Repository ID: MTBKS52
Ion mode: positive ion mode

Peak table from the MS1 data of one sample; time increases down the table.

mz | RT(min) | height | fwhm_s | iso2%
1428.929 | 5.97 | 1.1e1 | 4 | -
212.136 | 5.98 | 1.5e1 | 3 | -
115.969 | 5.98 | 1.5e1 | 5 | -
925.202 | 5.99 | 1.1e1 | 4 | -
149.952 | 5.99 | 9.1e0 | 3 | -
115.964 | 6.00 | 2.3e1 | 7 | -
171.992 | 6.00 | 1.5e1 | 5 | -
158.000 | 6.00 | 1.5e1 | 7 | -
112.960 | 6.00 | 1.1e1 | 5 | -
1048.268 | 6.01 | 4.4e1 | 3 | -
700.194 | 6.03 | 4.8e1 | 5 | -
1429.142 | 6.04 | 1.1e1 | 3 | -
331.080 | 6.05 | 2.2e1 | 4 | -
169.973 | 6.05 | 1.5e1 | 3 | -
185.990 | 6.05 | 1.3e1 | 3 | -
570.341 | 6.06 | 2.1e1 | 5 | -
114.970 | 6.06 | 1.2e1 | 8 | -
775.205 | 6.07 | 2.6e1 | 7 | -
1461.466 | 6.07 | 2.1e1 | 4 | -
776.198 | 6.08 | 1.5e1 | 4 | -
128.951 | 6.10 | 5.9e1 | 43 | -
527.146 | 6.10 | 1.8e1 | 3 | -
143.960 | 6.10 | 1.4e1 | 5 | -
100.008 | 6.10 | 9.1e0 | 3 | -
659.189 | 6.11 | 5.2e1 | 6 | -
353.084 | 6.11 | 1.2e1 | 5 | -
528.300 | 6.11 | 1.2e1 | 5 | -
761.180 | 6.11 | 2.1e1 | 3 | -
102.092 | 6.12 | 2.5e1 | 18 | -
154.993 | 6.14 | 3.3e1 | 19 | -
331.085 | 6.14 | 2.4e1 | 4 | -
629.135 | 6.15 | 3.2e1 | 5 | -
159.962 | 6.15 | 1.5e1 | 9 | -
669.194 | 6.15 | 1.1e1 | 7 | -
139.978 | 6.16 | 1.8e1 | 5 | -
112.958 | 6.16 | 1.7e1 | 12 | -
115.967 | 6.16 | 2.3e1 | 8 | -
201.007 | 6.17 | 1.9e1 | 12 | -
149.954 | 6.17 | 9.6e0 | 2 | -
114.970 | 6.19 | 1.3e1 | 5 | -
100.506 | 6.20 | 2.1e1 | 8 | -
115.963 | 6.24 | 2.3e1 | 6 | -
115.077 | 6.24 | 1.9e1 | 4 | -
557.154 | 6.26 | 2.5e1 | 4 | -
509.147 | 6.27 | 1.8e1 | 4 | -
186.955 | 6.28 | 4.4e1 | 19 | -
287.055 | 6.29 | 3.0e1 | 5 | -
179.143 | 6.30 | 3.4e1 | 4 | -
669.166 | 6.32 | 2.2e1 | 4 | -
142.962 | 6.32 | 1.2e1 | 13 | -
100.508 | 6.32 | 2.2e1 | 6 | -
158.003 | 6.32 | 1.6e1 | 9 | -
475.124 | 6.32 | 1.1e1 | 3 | -
117.961 | 6.32 | 1.1e1 | 7 | -
689.199 | 6.33 | 3.7e1 | 4 | -
478.134 | 6.33 | 2.5e1 | 5 | -
241.883 | 6.33 | 1.3e1 | 5 | -
447.213 | 6.33 | 9.2e0 | 5 | -
156.962 | 6.34 | 1.3e1 | 4 | -
169.981 | 6.35 | 1.8e1 | 6 | -
145.932 | 6.36 | 1.4e1 | 7 | -
873.180 | 6.37 | 3.3e1 | 3 | -
185.985 | 6.37 | 1.4e1 | 6 | -
478.150 | 6.40 | 3.5e1 | 5 | -
763.237 | 6.41 | 2.9e1 | 5 | -
873.164 | 6.44 | 4.2e1 | 5 | -
419.098 | 6.44 | 3.6e1 | 6 | -
797.268 | 6.44 | 2.8e1 | 5 | -
111.979 | 6.44 | 2.6e1 | 4 | -
778.228 | 6.44 | 1.8e1 | 5 | -
145.927 | 6.44 | 1.3e1 | 8 | -
556.154 | 6.45 | 1.7e1 | 3 | -
114.968 | 6.45 | 1.4e1 | 5 | -
241.889 | 6.45 | 1.3e1 | 4 | -
100.510 | 6.48 | 1.5e1 | 3 | -
154.998 | 6.49 | 3.1e1 | 6 | -
102.090 | 6.49 | 2.5e1 | 27 | -
182.984 | 6.50 | 2.1e1 | 6 | -
100.507 | 6.52 | 2.2e1 | 2 | -
100.510 | 6.55 | 1.6e1 | 3 | -
143.960 | 6.55 | 1.4e1 | 6 | -
185.979 | 6.56 | 1.5e1 | 4 | -
117.959 | 6.56 | 1.0e1 | 4 | -
159.964 | 6.58 | 1.9e1 | 7 | -
303.888 | 6.59 | 1.1e1 | 6 | -
154.991 | 6.60 | 3.2e1 | 5 | -
149.954 | 6.60 | 1.0e1 | 6 | -
115.964 | 6.60 | 2.1e1 | 23 | -
142.962 | 6.60 | 1.3e1 | 4 | -
145.931 | 6.61 | 1.5e1 | 5 | -
182.980 | 6.66 | 2.9e1 | 10 | -
258.884 | 6.70 | 1.1e1 | 7 | -
182.986 | 6.71 | 3.7e1 | 5 | -
241.886 | 6.71 | 1.5e1 | 3 | -
139.992 | 6.71 | 1.4e1 | 4 | -
112.961 | 6.71 | 1.7e1 | 5 | -
201.006 | 6.73 | 2.5e1 | 7 | -
114.973 | 6.73 | 1.2e1 | 5 | -
303.893 | 6.74 | 1.4e1 | 3 | -
117.962 | 6.75 | 9.1e0 | 8 | -
154.995 | 6.76 | 3.6e1 | 8 | -
111.984 | 6.78 | 2.7e1 | 6 | -
100.508 | 6.78 | 2.2e1 | 11 | -
143.958 | 6.78 | 1.7e1 | 3 | -
114.970 | 6.78 | 1.4e1 | 3 | -
111.516 | 6.78 | 1.3e1 | 3 | -
171.987 | 6.79 | 1.4e1 | 5 | -
201.010 | 6.80 | 2.2e1 | 4 | -
145.928 | 6.80 | 1.7e1 | 5 | -
112.957 | 6.81 | 1.5e1 | 6 | -
285.168 | 6.82 | 3.0e1 | 5 | -
169.977 | 6.82 | 1.9e1 | 10 | -
182.983 | 6.86 | 3.1e1 | 9 | -
102.092 | 6.86 | 2.2e1 | 9 | -
157.995 | 6.87 | 1.3e1 | 3 | -
111.977 | 6.88 | 2.1e1 | 3 | -
114.967 | 6.91 | 1.4e1 | 6 | -
111.520 | 6.91 | 1.3e1 | 15 | -
115.966 | 6.92 | 2.6e1 | 5 | -
258.883 | 6.92 | 1.3e1 | 5 | -
186.957 | 6.94 | 5.1e1 | 6 | -
185.986 | 6.94 | 1.5e1 | 9 | -
616.283 | 6.94 | 1.2e1 | 5 | -
156.987 | 6.95 | 1.1e1 | 5 | -
145.927 | 6.96 | 1.6e1 | 5 | -
185.981 | 6.98 | 1.6e1 | 5 | -
497.136 | 6.98 | 1.4e1 | 4 | -
184.988 | 6.98 | 1.3e1 | 2 | -
112.959 | 7.00 | 1.6e1 | 3 | -
158.004 | 7.01 | 1.5e1 | 6 | -
115.961 | 7.02 | 2.0e1 | 7 | -
115.965 | 7.03 | 2.3e1 | 5 | -
182.979 | 7.05 | 2.7e1 | 4 | -
143.959 | 7.07 | 1.3e1 | 5 | -
213.146 | 7.09 | 2.9e1 | 9 | -
135.114 | 7.09 | 2.0e1 | 2 | -
487.334 | 7.09 | 1.2e1 | 2 | -
257.190 | 7.09 | 4.5e1 | 6 | -
301.066 | 7.09 | 2.8e1 | 7 | -
201.012 | 7.09 | 2.4e1 | 4 | -
424.146 | 7.09 | 2.0e1 | 3 | -
557.155 | 7.09 | 1.7e1 | 3 | -
169.976 | 7.09 | 1.5e1 | 4 | -
1091.488 | 7.09 | 1.4e1 | 4 | -
149.130 | 7.10 | 5.6e1 | 12 | -
267.063 | 7.10 | 3.3e1 | 4 | -
100.508 | 7.10 | 1.9e1 | 35 | -
368.186 | 7.10 | 1.2e1 | 5 | -
239.175 | 7.10 | 1.2e1 | 4 | -
765.287 | 7.10 | 1.0e1 | 5 | -
360.271 | 7.11 | 4.4e1 | 6 | -
374.296 | 7.11 | 2.8e1 | 4 | -
117.943 | 7.11 | 1.2e1 | 4 | -
333.084 | 7.12 | 1.4e1 | 4 | -
353.217 | 7.12 | 1.0e1 | 5 | -
267.058 | 7.15 | 3.9e1 | 4 | -
169.982 | 7.15 | 2.0e1 | 3 | -
133.100 | 7.15 | 1.7e1 | 6 | -
184.984 | 7.15 | 1.5e1 | 3 | -
177.129 | 7.17 | 2.7e1 | 7 | -
163.039 | 7.17 | 1.5e1 | 6 | -
661.271 | 7.17 | 1.2e1 | 8 | -
366.140 | 7.17 | 1.0e1 | 7 | -
497.133 | 7.19 | 1.3e1 | 3 | -
114.972 | 7.20 | 1.7e1 | 17 | -
374.283 | 7.20 | 2.5e1 | 5 | -
311.223 | 7.20 | 2.1e1 | 4 | -
169.977 | 7.20 | 1.7e1 | 6 | -
307.084 | 7.21 | 4.6e1 | 6 | -
708.363 | 7.21 | 1.6e1 | 4 | -
424.156 | 7.21 | 1.6e1 | 7 | -
196.141 | 7.22 | 2.1e1 | 5 | -
135.119 | 7.22 | 2.0e1 | 2 | -
235.170 | 7.23 | 2.5e1 | 3 | -
346.257 | 7.23 | 2.4e1 | 7 | -
201.005 | 7.23 | 1.8e1 | 7 | -
133.099 | 7.23 | 1.5e1 | 4 | -
679.429 | 7.23 | 1.4e1 | 4 | -
360.275 | 7.25 | 3.3e1 | 3 | -
241.884 | 7.26 | 1.9e1 | 4 | -
111.518 | 7.27 | 1.4e1 | 20 | -
112.015 | 7.28 | 4.9e1 | 32 | -
139.985 | 7.29 | 2.7e1 | 7 | -
115.965 | 7.29 | 2.6e1 | 11 | -
169.973 | 7.30 | 2.0e1 | 3 | -
112.015 | 7.31 | 4.2e1 | 12 | -
143.957 | 7.31 | 1.4e1 | 3 | -
145.928 | 7.31 | 1.2e1 | 5 | -
154.996 | 7.31 | 3.4e1 | 7 | -
115.968 | 7.33 | 2.1e1 | 3 | -
319.981 | 7.35 | 1.3e1 | 7 | -
303.882 | 7.36 | 1.2e1 | 2 | -
112.962 | 7.37 | 1.6e1 | 8 | -
169.978 | 7.38 | 1.8e1 | 6 | -
140.995 | 7.40 | 1.2e1 | 9 | -
102.091 | 7.42 | 2.6e1 | 30 | -
331.075 | 7.42 | 1.1e1 | 4 | -
111.982 | 7.43 | 2.7e1 | 4 | -
323.085 | 7.45 | 3.6e1 | 5 | -
238.064 | 7.45 | 2.4e1 | 6 | -
